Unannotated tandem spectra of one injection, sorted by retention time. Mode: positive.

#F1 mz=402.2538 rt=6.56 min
(133.082,15) | (210.124,20) | (215.041,14) | (226.865,18) | (289.158,16) | (304.286,18) | (325.283,23) | (385.182,15) | (400.215,20) | (402.256,100)

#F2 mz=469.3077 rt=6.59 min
(102.067,36) | (109.103,36) | (133.082,38) | (174.072,33) | (212.174,34) | (233.066,42) | (337.171,35) | (411.008,32) | (449.158,47) | (469.311,100)

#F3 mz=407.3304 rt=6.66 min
(89.060,21) | (133.084,20) | (151.097,13) | (177.109,33) | (213.220,16) | (239.147,35) | (277.105,13) | (313.277,14) | (405.363,14) | (407.335,100)

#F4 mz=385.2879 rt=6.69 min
(142.934,6) | (249.829,2) | (324.335,3) | (351.861,3) | (367.224,2) | (370.249,2) | (383.181,23) | (383.234,2) | (383.419,2) | (385.292,100)

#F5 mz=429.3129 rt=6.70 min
(133.083,8) | (245.029,7) | (268.056,9) | (284.153,12) | (297.261,10) | (331.894,8) | (333.225,9) | (395.170,11) | (413.172,19) | (429.316,100)

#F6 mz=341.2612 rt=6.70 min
(85.099,51) | (93.067,24) | (99.112,27) | (127.146,27) | (175.148,21) | (183.077,37) | (184.209,25) | (200.238,49) | (297.167,22) | (341.263,100)

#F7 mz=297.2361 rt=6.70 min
(134.010,18) | (153.102,19) | (223.872,19) | (225.186,16) | (245.221,11) | (253.247,10) | (282.274,16) | (297.236,100)

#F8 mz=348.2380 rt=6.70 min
(111.123,66) | (205.925,56) | (224.896,63) | (262.915,63) | (283.055,61) | (311.188,83) | (311.255,100) | (326.679,55) | (331.300,63) | (348.240,99)

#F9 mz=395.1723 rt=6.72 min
(117.088,31) | (173.093,34) | (251.159,30) | (257.874,41) | (315.221,100) | (333.228,34) | (358.342,35) | (376.198,32) | (388.903,37) | (393.205,96)

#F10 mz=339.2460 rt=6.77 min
(99.079,6) | (181.122,5) | (230.131,7) | (295.214,8) | (316.708,6) | (317.207,5) | (318.204,5) | (320.266,5) | (337.255,4) | (339.250,100)

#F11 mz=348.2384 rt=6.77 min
(107.086,33) | (112.027,31) | (149.012,33) | (219.208,62) | (293.180,47) | (294.184,35) | (311.188,100) | (311.257,44) | (312.194,33) | (329.205,64)

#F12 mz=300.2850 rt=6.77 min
(81.072,5) | (239.229,6) | (247.170,5) | (268.069,7) | (277.091,5) | (282.278,6) | (283.175,8) | (283.258,6) | (285.262,5) | (300.288,100)

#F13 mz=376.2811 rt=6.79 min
(93.071,7) | (94.069,9) | (149.059,7) | (150.131,7) | (196.136,7) | (198.144,9) | (278.221,10) | (308.915,9) | (374.222,7) | (376.282,100)

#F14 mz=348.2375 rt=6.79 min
(101.063,49) | (142.004,54) | (219.216,59) | (227.056,56) | (308.909,54) | (311.186,100) | (329.193,39) | (329.264,75) | (330.277,60) | (330.376,64)

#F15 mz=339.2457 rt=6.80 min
(123.079,23) | (156.178,26) | (168.138,21) | (189.130,19) | (291.903,23) | (306.857,19) | (307.106,25) | (316.184,25) | (337.237,16) | (339.250,100)

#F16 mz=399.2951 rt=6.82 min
(247.167,18) | (294.855,24) | (296.286,17) | (303.284,17) | (339.271,100) | (340.270,47) | (341.234,20) | (356.239,18) | (382.380,24) | (399.297,38)

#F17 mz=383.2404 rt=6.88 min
(89.059,5) | (107.070,100) | (107.092,6) | (187.023,16) | (202.067,6) | (205.029,5) | (303.291,5) | (304.298,5) | (336.321,7) | (381.287,5)

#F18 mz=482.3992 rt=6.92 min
(133.085,32) | (283.174,100) | (284.031,15) | (309.287,13) | (424.258,13) | (427.208,42) | (439.202,34) | (457.177,14) | (465.380,39) | (471.203,12)

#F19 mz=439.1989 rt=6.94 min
(239.149,14) | (287.182,14) | (289.210,23) | (334.231,19) | (341.232,21) | (359.248,29) | (420.191,19) | (421.191,50) | (422.192,14) | (439.202,100)

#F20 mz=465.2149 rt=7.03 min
(255.230,17) | (272.200,12) | (289.203,32) | (315.215,28) | (369.301,16) | (383.319,15) | (385.267,15) | (403.275,31) | (449.259,15) | (465.216,100)

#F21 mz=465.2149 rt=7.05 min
(251.170,11) | (253.182,17) | (269.174,11) | (271.190,28) | (315.218,14) | (369.291,15) | (370.300,9) | (403.275,22) | (449.249,11) | (465.220,100)

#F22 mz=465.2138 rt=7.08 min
(269.179,16) | (271.189,35) | (287.186,16) | (289.208,37) | (369.300,16) | (384.334,17) | (385.259,27) | (403.268,31) | (463.309,15) | (465.218,100)

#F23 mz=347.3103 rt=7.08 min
(89.066,58) | (151.093,100) | (152.101,48) | (248.781,44) | (289.128,41) | (308.860,50) | (314.162,42) | (329.883,58) | (331.207,40) | (339.042,41)

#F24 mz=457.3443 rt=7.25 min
(135.116,1) | (229.107,1) | (280.936,2) | (283.268,2) | (288.271,1) | (309.292,1) | (345.154,1) | (455.330,12) | (455.388,1) | (457.348,100)

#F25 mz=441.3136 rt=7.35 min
(103.019,35) | (113.055,40) | (187.095,65) | (255.036,43) | (311.256,89) | (312.253,34) | (339.215,100) | (357.214,47) | (423.266,42) | (423.313,31)

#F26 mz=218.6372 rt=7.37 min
(98.972,24) | (109.100,31) | (130.999,22) | (167.016,9) | (217.102,100)

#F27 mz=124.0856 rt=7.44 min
(105.936,10) | (124.087,100)

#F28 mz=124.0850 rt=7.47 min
(123.094,11) | (124.087,100) | (124.135,17) | (124.225,5)

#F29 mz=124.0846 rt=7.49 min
(123.092,31) | (124.085,100) | (124.124,4) | (124.262,4)

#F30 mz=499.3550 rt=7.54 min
(125.127,6) | (135.101,6) | (254.052,6) | (313.246,6) | (348.809,6) | (390.862,5) | (489.499,6) | (497.276,9) | (497.358,13) | (499.356,100)

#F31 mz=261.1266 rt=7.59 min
(220.909,6) | (226.939,6) | (229.004,5) | (261.127,100)

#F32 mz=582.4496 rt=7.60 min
(133.088,4) | (283.262,100) | (284.266,14) | (285.273,2) | (565.428,18) | (566.435,6) | (582.455,36)

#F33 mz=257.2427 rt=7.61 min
(80.057,10) | (83.085,11) | (103.077,11) | (131.105,9) | (142.049,8) | (196.039,6) | (228.904,7) | (233.898,11) | (245.158,9) | (257.247,100)

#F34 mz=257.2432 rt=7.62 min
(105.068,82) | (123.117,82) | (124.118,75) | (133.085,79) | (137.135,98) | (163.144,83) | (189.043,87) | (190.978,72) | (191.003,67) | (212.140,100)

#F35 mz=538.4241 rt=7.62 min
(177.113,5) | (192.989,4) | (283.263,100) | (284.267,11) | (285.006,5) | (285.272,11) | (371.100,4) | (521.404,36) | (522.410,11) | (538.432,24)

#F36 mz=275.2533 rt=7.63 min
(117.090,33) | (159.113,10) | (221.058,16) | (240.065,7) | (257.245,100) | (257.282,16) | (258.095,6) | (258.252,39) | (275.257,35)

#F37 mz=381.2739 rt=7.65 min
(174.813,3) | (217.188,19) | (227.053,11) | (237.112,10) | (241.953,12) | (280.144,17) | (357.184,12) | (364.811,7) | (379.210,10) | (381.273,100)

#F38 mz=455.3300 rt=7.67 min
(99.042,20) | (106.028,20) | (123.114,12) | (175.135,10) | (325.274,10) | (328.163,17) | (431.110,12) | (453.253,18) | (453.371,15) | (455.327,100)

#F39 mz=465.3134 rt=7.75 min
(89.058,32) | (161.113,16) | (298.315,23) | (305.179,16) | (311.291,14) | (344.819,12) | (395.272,12) | (407.331,12) | (463.204,14) | (465.315,100)

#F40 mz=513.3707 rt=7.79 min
(133.085,3) | (149.139,2) | (304.014,2) | (345.922,2) | (361.863,2) | (429.072,2) | (488.736,2) | (510.389,2) | (511.347,3) | (513.374,100)

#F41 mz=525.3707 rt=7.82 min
(82.949,7) | (124.078,7) | (232.871,6) | (269.265,7) | (339.288,6) | (481.154,7) | (494.721,7) | (508.268,6) | (510.675,8) | (525.378,100)

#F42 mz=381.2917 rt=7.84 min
(191.061,12) | (204.089,8) | (208.905,7) | (329.171,11) | (379.190,8) | (381.294,100)

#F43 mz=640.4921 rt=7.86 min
(133.086,21) | (232.124,13) | (297.276,100) | (298.281,20) | (311.292,49) | (312.300,22) | (623.470,70) | (624.475,15) | (638.699,15) | (640.500,89)

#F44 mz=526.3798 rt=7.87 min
(177.101,32) | (201.162,27) | (268.260,26) | (366.911,28) | (402.743,20) | (426.319,26) | (467.356,24) | (510.394,21) | (524.372,22) | (526.385,100)

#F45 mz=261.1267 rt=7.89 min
(156.890,14) | (183.087,6) | (191.118,11) | (220.899,5) | (261.129,100)

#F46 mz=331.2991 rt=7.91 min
(162.906,29) | (183.206,24) | (262.869,19) | (267.145,16) | (313.188,30) | (313.290,54) | (316.051,6) | (331.298,100)

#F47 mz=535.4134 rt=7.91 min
(99.121,18) | (208.181,17) | (227.175,16) | (297.277,12) | (298.289,17) | (307.720,16) | (311.291,100) | (408.325,13) | (533.359,11) | (533.441,14)

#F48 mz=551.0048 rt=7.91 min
(87.044,46) | (171.121,53) | (221.141,56) | (285.286,43) | (311.298,90) | (537.497,56) | (537.996,74) | (539.501,43) | (547.861,100) | (548.357,45)

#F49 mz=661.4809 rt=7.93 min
(89.059,7) | (225.186,6) | (253.972,6) | (309.279,7) | (361.326,7) | (525.292,8) | (575.388,6) | (642.212,6) | (659.469,100) | (661.474,26)

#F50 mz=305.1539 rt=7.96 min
(216.873,9) | (258.885,10) | (262.888,10) | (285.813,10) | (303.088,19) | (303.145,9) | (305.156,100)

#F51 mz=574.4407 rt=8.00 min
(103.074,11) | (107.106,13) | (184.130,15) | (258.166,20) | (352.285,14) | (538.994,10) | (540.340,11) | (571.415,100) | (572.419,51) | (574.446,91)

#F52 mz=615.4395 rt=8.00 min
(133.079,8) | (286.109,6) | (327.217,6) | (336.981,7) | (338.153,7) | (393.226,6) | (456.252,7) | (613.294,7) | (613.436,9) | (615.443,100)

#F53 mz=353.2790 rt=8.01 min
(82.946,84) | (147.079,59) | (149.169,28) | (193.039,50) | (200.887,60) | (218.125,61) | (227.121,55) | (313.162,43) | (331.297,100) | (349.314,56)

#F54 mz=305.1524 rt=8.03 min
(194.868,15) | (263.885,7) | (281.895,8) | (287.868,5) | (305.156,100)

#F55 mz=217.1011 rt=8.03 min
(140.924,8) | (168.118,8) | (217.103,100)

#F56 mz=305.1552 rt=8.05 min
(182.990,7) | (184.889,5) | (240.868,7) | (251.913,6) | (253.980,9) | (263.894,8) | (265.010,5) | (303.174,8) | (305.154,100)

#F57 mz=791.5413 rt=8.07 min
(189.108,4) | (309.274,5) | (309.299,4) | (311.294,6) | (427.298,3) | (517.272,3) | (635.384,4) | (657.388,4) | (789.534,44) | (791.552,100)

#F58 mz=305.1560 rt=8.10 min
(190.038,11) | (240.870,5) | (241.975,10) | (262.890,5) | (270.134,6) | (283.905,7) | (284.808,7) | (288.842,9) | (303.136,6) | (305.155,100)

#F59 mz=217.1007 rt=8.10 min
(80.947,9) | (217.103,100)

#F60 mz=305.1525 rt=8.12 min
(162.906,100) | (165.119,85) | (166.875,56) | (260.887,50) | (263.887,71) | (265.184,50) | (284.854,41)

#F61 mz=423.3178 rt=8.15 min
(137.132,7) | (145.016,8) | (177.004,9) | (200.997,8) | (281.910,7) | (309.894,7) | (322.303,9) | (395.234,9) | (405.020,10) | (423.324,100)

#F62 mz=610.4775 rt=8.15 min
(209.137,8) | (285.006,14) | (311.293,100) | (312.300,31) | (371.098,7) | (372.108,8) | (373.094,7) | (593.464,37) | (594.475,12) | (608.511,8)

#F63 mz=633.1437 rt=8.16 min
(199.165,6) | (209.031,7) | (285.016,8) | (291.963,7) | (333.183,6) | (613.488,6) | (629.457,6) | (631.002,7) | (631.472,81) | (633.152,100)

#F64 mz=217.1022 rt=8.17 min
(200.969,4) | (217.104,100)

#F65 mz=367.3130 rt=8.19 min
(218.869,7) | (320.818,2) | (332.157,6) | (340.804,7) | (367.317,100)

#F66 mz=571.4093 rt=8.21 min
(208.100,31) | (242.844,27) | (287.895,24) | (385.742,25) | (488.378,27) | (508.451,28) | (524.970,27) | (531.604,34) | (569.405,83) | (571.411,100)

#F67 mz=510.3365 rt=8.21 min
(142.937,14) | (160.970,10) | (255.271,9) | (322.815,8) | (340.799,10) | (359.190,10) | (454.689,8) | (507.334,25) | (507.398,12) | (510.340,100)

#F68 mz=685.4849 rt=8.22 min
(166.089,12) | (221.132,10) | (239.239,13) | (253.219,11) | (433.351,11) | (545.320,11) | (546.664,11) | (665.563,11) | (683.475,14) | (685.490,100)

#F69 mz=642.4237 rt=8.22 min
(95.084,79) | (350.272,88) | (365.335,76) | (374.238,88) | (585.733,81) | (599.014,73) | (611.413,73) | (621.786,84) | (640.485,100) | (640.723,91)

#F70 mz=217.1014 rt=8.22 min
(80.945,100)

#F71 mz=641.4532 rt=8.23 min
(133.081,11) | (177.111,7) | (281.250,7) | (306.157,9) | (309.276,9) | (331.178,7) | (401.178,10) | (477.146,7) | (611.511,7) | (641.461,100)

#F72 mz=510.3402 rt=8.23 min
(231.186,24) | (283.252,31) | (306.938,32) | (313.279,32) | (326.131,25) | (392.966,45) | (403.109,27) | (507.356,32) | (508.371,29) | (510.339,100)

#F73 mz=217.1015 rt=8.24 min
(216.086,16) | (216.201,11) | (217.102,100) | (217.171,4) | (217.215,15)

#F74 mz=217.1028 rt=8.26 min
(182.899,100) | (190.133,49) | (193.994,41)

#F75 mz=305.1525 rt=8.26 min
(162.100,8) | (187.900,7) | (220.958,7) | (254.893,11) | (263.858,11) | (280.901,8) | (281.840,5) | (303.131,6) | (303.284,6) | (305.157,100)

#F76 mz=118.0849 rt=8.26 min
(116.970,16) | (117.961,17) | (117.977,12) | (118.037,15) | (118.085,100)

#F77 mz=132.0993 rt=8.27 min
(86.934,25) | (91.716,5) | (99.508,100) | (100.508,23) | (108.513,18) | (108.535,4) | (109.513,79) | (118.522,35) | (132.098,25)

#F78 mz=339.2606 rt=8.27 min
(268.999,4) | (285.210,3) | (290.871,4) | (295.155,4) | (296.327,3) | (335.195,4) | (337.101,10) | (339.266,100)

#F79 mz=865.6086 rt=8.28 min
(116.116,4) | (464.285,4) | (471.264,4) | (479.332,3) | (495.267,4) | (769.410,3) | (806.683,3) | (854.570,4) | (862.663,4) | (865.617,100)

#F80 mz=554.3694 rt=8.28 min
(107.085,9) | (149.134,11) | (177.123,13) | (222.160,9) | (343.332,8) | (516.767,8) | (551.909,10) | (552.363,15) | (552.853,17) | (554.369,100)

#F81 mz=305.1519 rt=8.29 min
(162.921,10) | (212.243,8) | (217.880,7) | (245.181,7) | (245.875,9) | (264.890,16) | (265.262,9) | (283.895,9) | (303.175,8) | (305.155,100)

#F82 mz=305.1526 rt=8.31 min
(162.903,6) | (164.916,17) | (219.880,10) | (280.905,14) | (281.901,16) | (282.897,11) | (305.157,100)

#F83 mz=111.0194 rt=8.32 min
(88.006,13) | (88.082,15) | (98.964,100) | (100.012,58) | (101.008,81)

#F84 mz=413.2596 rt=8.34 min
(174.037,4) | (298.962,4) | (301.138,3) | (302.152,3) | (319.281,2) | (394.793,3) | (395.351,3) | (406.262,3) | (411.342,10) | (413.264,100)

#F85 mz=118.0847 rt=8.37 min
(108.517,10) | (118.084,100)

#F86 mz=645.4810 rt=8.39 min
(95.080,6) | (116.080,6) | (242.922,5) | (291.160,5) | (484.684,5) | (535.376,5) | (548.993,7) | (561.372,5) | (631.462,6) | (645.489,100)

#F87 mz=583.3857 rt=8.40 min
(184.887,16) | (258.887,15) | (266.169,18) | (279.266,24) | (293.206,15) | (424.817,23) | (514.968,19) | (520.582,16) | (580.506,19) | (583.385,100)

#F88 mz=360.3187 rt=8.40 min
(158.965,19) | (162.902,15) | (273.176,16) | (281.246,11) | (312.807,19) | (336.826,13) | (358.268,16) | (360.320,100)

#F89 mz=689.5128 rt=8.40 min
(233.166,11) | (329.237,12) | (349.182,11) | (527.305,11) | (570.439,11) | (612.425,13) | (621.422,11) | (672.276,14) | (685.938,15) | (689.512,100)

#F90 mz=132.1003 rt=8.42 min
(98.011,31) | (111.026,32) | (115.963,17) | (116.963,15) | (117.959,16) | (132.104,100)

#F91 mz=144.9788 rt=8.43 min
(102.064,32) | (121.975,22) | (144.981,100)

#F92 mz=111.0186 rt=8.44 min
(91.010,86) | (100.015,100)

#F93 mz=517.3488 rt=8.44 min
(117.098,7) | (118.093,9) | (127.146,7) | (188.911,10) | (291.859,7) | (364.907,10) | (366.280,10) | (459.815,9) | (515.144,7) | (517.351,100)

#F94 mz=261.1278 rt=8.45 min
(182.895,7) | (199.090,6) | (203.090,9) | (219.149,5) | (220.904,4) | (238.877,5) | (261.130,100)

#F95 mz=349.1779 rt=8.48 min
(162.911,19) | (183.875,4) | (220.131,3) | (275.134,16) | (322.940,14) | (347.163,12) | (347.291,18) | (349.177,100)

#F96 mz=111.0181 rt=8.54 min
(75.342,18) | (99.512,100)

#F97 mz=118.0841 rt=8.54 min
(118.086,100) | (118.119,19) | (118.143,5)

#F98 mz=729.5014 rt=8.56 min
(117.092,2) | (227.198,3) | (255.228,4) | (529.328,2) | (628.430,2) | (725.559,2) | (726.040,2) | (726.660,2) | (727.572,2) | (729.512,100)

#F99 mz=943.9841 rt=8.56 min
(252.876,18) | (309.295,15) | (354.060,13) | (425.275,12) | (428.148,12) | (602.254,14) | (859.068,13) | (903.566,12) | (940.300,14) | (943.989,100)

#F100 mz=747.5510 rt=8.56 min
(233.169,4) | (249.167,4) | (253.031,4) | (317.244,4) | (363.321,4) | (429.243,5) | (610.211,4) | (744.599,6) | (744.837,4) | (747.556,100)

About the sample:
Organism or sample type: Homo sapiens
MS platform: maXis
This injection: clinical group: healthy; method: C18 reverse phase, ESI positive, maXis; extract: ethanol-water 1:1; material: facial skin swab
Project: Shiseido skin samples
